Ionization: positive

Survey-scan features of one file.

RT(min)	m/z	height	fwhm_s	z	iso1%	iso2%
7.75	112.515	1.0e1	4	-	-	-
7.75	140.959	9.2e0	4	-	-	-
7.76	155.001	2.7e1	7	-	-	-
7.76	158.003	1.6e1	9	-	-	-
7.76	138.983	7.1e0	7	-	-	-
7.78	186.960	4.9e1	21	-	-	-
7.78	201.008	2.0e1	7	-	-	-
7.79	128.954	5.7e1	4	-	-	-
7.80	145.932	1.4e1	4	-	-	-
7.81	111.983	2.3e1	6	-	-	-
7.81	171.990	1.5e1	4	-	-	-
7.81	159.964	1.5e1	4	-	-	-
7.81	139.964	1.4e1	4	-	-	-
7.82	112.959	1.7e1	5	-	-	-
7.83	112.017	4.5e1	18	1	13	-
7.84	185.985	9.5e0	3	-	-	-
7.84	117.933	7.1e0	5	-	-	-
7.85	156.969	1.0e1	3	-	-	-
7.86	102.092	1.8e1	12	-	-	-
7.86	117.959	1.3e1	5	-	-	-
7.87	154.998	2.9e1	6	-	-	-
7.88	241.891	1.7e1	5	-	-	-
7.88	169.981	1.4e1	5	-	-	-
7.88	102.013	9.1e0	6	-	-	-
7.88	391.294	7.1e0	9	-	-	-
7.89	201.012	1.9e1	4	-	-	-
7.89	236.935	9.1e0	5	-	-	-
7.90	112.962	1.8e1	3	-	-	-
7.91	112.015	3.9e1	4	-	-	-
7.91	143.962	2.0e1	9	-	-	-
7.91	184.985	1.4e1	5	-	-	-
7.92	111.982	2.3e1	2	-	-	-
7.92	114.973	1.4e1	10	-	-	-
7.92	576.211	1.0e1	4	-	-	-
7.93	257.229	3.5e1	5	-	-	-
7.93	283.248	3.0e1	3	-	-	-
7.93	302.256	1.5e1	3	-	-	-
7.94	115.967	2.1e1	5	-	-	-
7.95	639.239	5.8e1	5	-	-	-
7.95	531.299	4.8e1	4	1	41	-
7.95	620.224	1.1e1	5	-	-	-
7.95	487.300	1.0e1	6	-	-	-
7.95	312.128	9.1e0	4	-	-	-
7.97	113.013	1.0e1	5	-	-	-
7.97	236.947	8.1e0	4	-	-	-
7.97	300.240	9.1e0	3	-	-	-
7.97	137.988	7.1e0	6	-	-	-
7.97	102.015	7.1e0	8	-	-	-
7.98	185.990	1.4e1	7	-	-	-
8.00	112.961	2.1e1	10	-	-	-
8.00	111.520	1.6e1	11	-	-	-
8.00	201.018	1.1e1	4	-	-	-
8.01	114.979	1.1e1	5	-	-	-
8.02	130.010	1.0e1	6	-	-	-
8.02	102.091	1.9e1	23	-	-	-
8.03	184.986	1.5e1	3	-	-	-
8.03	171.990	1.1e1	6	-	-	-
8.04	145.932	2.1e1	5	-	-	-
8.07	154.994	2.8e1	5	-	-	-
8.08	112.957	1.5e1	6	-	-	-
8.08	156.968	1.1e1	5	-	-	-
8.08	130.007	1.0e1	7	-	-	-
8.08	169.985	1.9e1	5	-	-	-
8.08	549.304	1.6e1	5	-	-	-
8.08	185.986	1.2e1	9	-	-	-
8.09	145.928	1.0e1	4	-	-	-
8.10	184.989	1.7e1	4	-	-	-
8.10	114.975	1.3e1	5	-	-	-
8.11	186.959	5.5e1	6	-	-	-
8.12	154.999	2.5e1	4	-	-	-
8.12	115.965	2.2e1	6	-	-	-
8.14	145.933	2.4e1	5	-	-	-
8.15	201.007	1.5e1	6	-	-	-
8.15	155.986	7.1e0	3	-	-	-
8.17	182.986	2.5e1	9	-	-	-
8.17	153.986	9.1e0	6	-	-	-
8.19	140.996	1.4e1	3	-	-	-
8.20	115.968	1.7e1	5	-	-	-
8.23	111.983	2.7e1	18	-	-	-
8.24	114.970	1.6e1	12	-	-	-
8.24	165.982	8.5e0	3	-	-	-
8.24	169.980	2.0e1	12	-	-	-
8.25	102.015	8.4e0	3	-	-	-
8.26	184.984	1.8e1	5	-	-	-
8.26	158.001	1.4e1	6	-	-	-
8.26	112.518	9.1e0	10	-	-	-
8.27	199.992	8.1e0	5	-	-	-
8.28	182.983	2.4e1	7	-	-	-
8.29	228.198	3.4e1	4	-	-	-
8.29	193.164	8.7e0	3	-	-	-
8.30	112.961	2.1e1	4	-	-	-
8.30	171.995	1.6e1	3	-	-	-
8.32	154.995	3.5e1	5	-	-	-
8.32	127.971	7.4e0	6	-	-	-
8.34	241.888	2.8e1	18	-	-	-
8.34	258.890	1.3e1	4	-	-	-
8.34	201.002	1.2e1	6	-	-	-
8.34	113.016	9.1e0	7	-	-	-
8.35	139.991	2.2e1	4	-	-	-
8.35	117.958	8.1e0	6	-	-	-
